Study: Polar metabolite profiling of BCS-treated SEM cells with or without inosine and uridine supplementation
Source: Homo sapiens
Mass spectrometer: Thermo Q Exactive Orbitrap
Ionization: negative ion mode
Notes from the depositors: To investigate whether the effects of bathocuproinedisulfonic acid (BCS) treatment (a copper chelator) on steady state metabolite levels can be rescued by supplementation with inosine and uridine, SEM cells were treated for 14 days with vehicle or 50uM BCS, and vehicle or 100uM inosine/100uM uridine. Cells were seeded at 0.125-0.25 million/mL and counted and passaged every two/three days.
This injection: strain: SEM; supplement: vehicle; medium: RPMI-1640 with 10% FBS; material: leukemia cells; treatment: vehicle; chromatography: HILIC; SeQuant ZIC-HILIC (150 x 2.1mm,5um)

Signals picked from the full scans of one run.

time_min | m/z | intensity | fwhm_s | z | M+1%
9.47 | 440.073 | 4.1e5 | 23 | - | -
9.47 | 175.088 | 3.7e5 | 16 | - | -
9.47 | 191.092 | 3.5e5 | 12 | - | -
9.47 | 136.042 | 3.4e5 | 54 | - | -
9.47 | 615.016 | 3.0e5 | 15 | - | -
9.47 | 122.992 | 2.0e5 | 54 | - | -
9.47 | 334.046 | 1.7e5 | 19 | - | -
9.47 | 116.984 | 1.6e5 | 29 | - | -
9.47 | 131.027 | 1.5e5 | 15 | - | -
9.47 | 605.003 | 1.4e5 | 7 | - | -
9.47 | 200.999 | 1.3e5 | 12 | - | -
9.47 | 302.052 | 1.3e5 | 25 | - | -
9.48 | 138.987 | 1.4e6 | 5 | - | -
9.48 | 415.036 | 1.3e6 | 13 | - | -
9.48 | 152.990 | 1.3e6 | 7 | - | -
9.48 | 229.987 | 9.5e5 | 5 | - | -
9.48 | 586.992 | 8.5e5 | 6 | - | -
9.48 | 602.987 | 8.1e5 | 7 | - | -
9.48 | 350.975 | 4.5e5 | 3 | - | -
9.48 | 260.993 | 4.3e5 | 6 | - | -
9.48 | 119.000 | 3.7e5 | 24 | - | -
9.48 | 122.026 | 3.3e5 | 24 | - | -
9.48 | 110.993 | 3.1e5 | 9 | - | -
9.48 | 175.036 | 2.9e5 | 28 | - | -
9.48 | 383.065 | 2.6e5 | 27 | - | -
9.48 | 294.083 | 2.5e5 | 7 | - | -
9.48 | 364.054 | 2.0e5 | 9 | - | -
9.48 | 405.048 | 1.6e5 | 14 | - | -
9.48 | 84.017 | 1.6e5 | 26 | - | -
9.48 | 602.074 | 1.6e5 | 7 | - | -
9.48 | 599.055 | 1.4e5 | 6 | - | -
9.48 | 215.978 | 1.3e5 | 38 | - | -
9.48 | 131.047 | 1.1e5 | 12 | - | -
9.48 | 263.017 | 1.1e5 | 7 | - | -
9.50 | 399.042 | 1.3e6 | 17 | - | -
9.50 | 168.985 | 3.3e5 | 83 | - | -
9.50 | 304.982 | 2.3e5 | 16 | - | -
9.50 | 163.019 | 1.9e5 | 12 | - | -
9.50 | 207.005 | 1.6e5 | 12 | - | -
9.50 | 189.041 | 1.4e5 | 14 | - | -
9.50 | 425.069 | 1.3e5 | 24 | - | -
9.50 | 326.188 | 1.2e5 | 15 | - | -
9.50 | 147.042 | 1.2e5 | 13 | - | -
9.50 | 531.084 | 1.0e5 | 16 | - | -
9.52 | 147.038 | 3.8e5 | 24 | - | -
9.52 | 437.019 | 3.7e5 | 13 | - | -
9.52 | 372.003 | 3.2e5 | 24 | - | -
9.52 | 172.026 | 3.2e5 | 28 | - | -
9.52 | 469.083 | 1.4e5 | 7 | - | -
9.52 | 422.004 | 1.3e5 | 10 | - | -
9.52 | 162.042 | 1.1e5 | 7 | - | -
9.52 | 101.005 | 1.1e5 | 12 | - | -
9.54 | 233.011 | 4.7e5 | 18 | - | -
9.54 | 189.022 | 3.4e5 | 15 | - | -
9.54 | 147.020 | 1.4e5 | 10 | - | -
9.54 | 241.036 | 1.4e5 | 17 | - | -
9.54 | 197.978 | 1.4e5 | 8 | - | -
9.54 | 197.003 | 1.4e5 | 13 | - | -
9.54 | 93.034 | 1.3e5 | 10 | - | -
9.54 | 438.982 | 1.2e5 | 8 | - | -
9.56 | 557.081 | 1.7e5 | 30 | - | -
9.56 | 223.025 | 1.7e5 | 21 | - | -
9.56 | 261.109 | 1.5e5 | 15 | - | -
9.56 | 229.012 | 1.4e5 | 15 | - | -
9.60 | 103.004 | 1.2e6 | 17 | - | -
9.60 | 288.996 | 4.6e5 | 17 | - | -
9.60 | 205.160 | 1.1e5 | 8 | - | -
9.62 | 201.005 | 1.4e6 | 30 | 1 | 10
9.62 | 333.059 | 7.5e5 | 12 | - | -
9.62 | 259.022 | 4.2e5 | 13 | - | -
9.62 | 307.007 | 3.6e5 | 17 | - | -
9.62 | 279.036 | 2.5e5 | 28 | - | -
9.62 | 185.010 | 2.3e5 | 34 | - | -
9.62 | 453.993 | 1.9e5 | 14 | - | -
9.62 | 304.991 | 1.5e5 | 12 | - | -
9.62 | 123.010 | 1.1e5 | 32 | - | -
9.62 | 102.020 | 1.1e5 | 6 | - | -
9.62 | 111.021 | 6.6e4 | 8 | - | -
9.64 | 381.048 | 1.7e6 | 29 | 1 | 14
9.64 | 194.998 | 5.2e5 | 13 | - | -
9.64 | 123.903 | 1.3e5 | 34 | - | -
9.64 | 189.005 | 1.3e5 | 14 | - | -
9.64 | 137.026 | 1.3e5 | 24 | - | -
9.64 | 322.980 | 9.0e4 | 17 | - | -
9.64 | 367.973 | 8.3e4 | 8 | - | -
9.64 | 182.994 | 8.1e4 | 7 | - | -
9.66 | 100.040 | 5.6e5 | 60 | - | -
9.66 | 380.052 | 4.6e5 | 27 | - | -
9.66 | 492.941 | 3.9e5 | 15 | - | -
9.66 | 297.883 | 2.5e5 | 38 | - | -
9.66 | 116.037 | 2.1e5 | 36 | - | -
9.66 | 513.090 | 2.1e5 | 19 | - | -
9.66 | 276.987 | 2.1e5 | 12 | - | -
9.66 | 395.083 | 2.0e5 | 9 | - | -
9.66 | 238.979 | 1.7e5 | 30 | - | -
9.66 | 278.998 | 1.4e5 | 20 | - | -
9.66 | 175.041 | 1.0e5 | 9 | - | -
9.66 | 389.034 | 9.5e4 | 12 | - | -
9.68 | 437.074 | 2.3e5 | 20 | - | -
9.68 | 382.550 | 1.5e5 | 15 | - | -
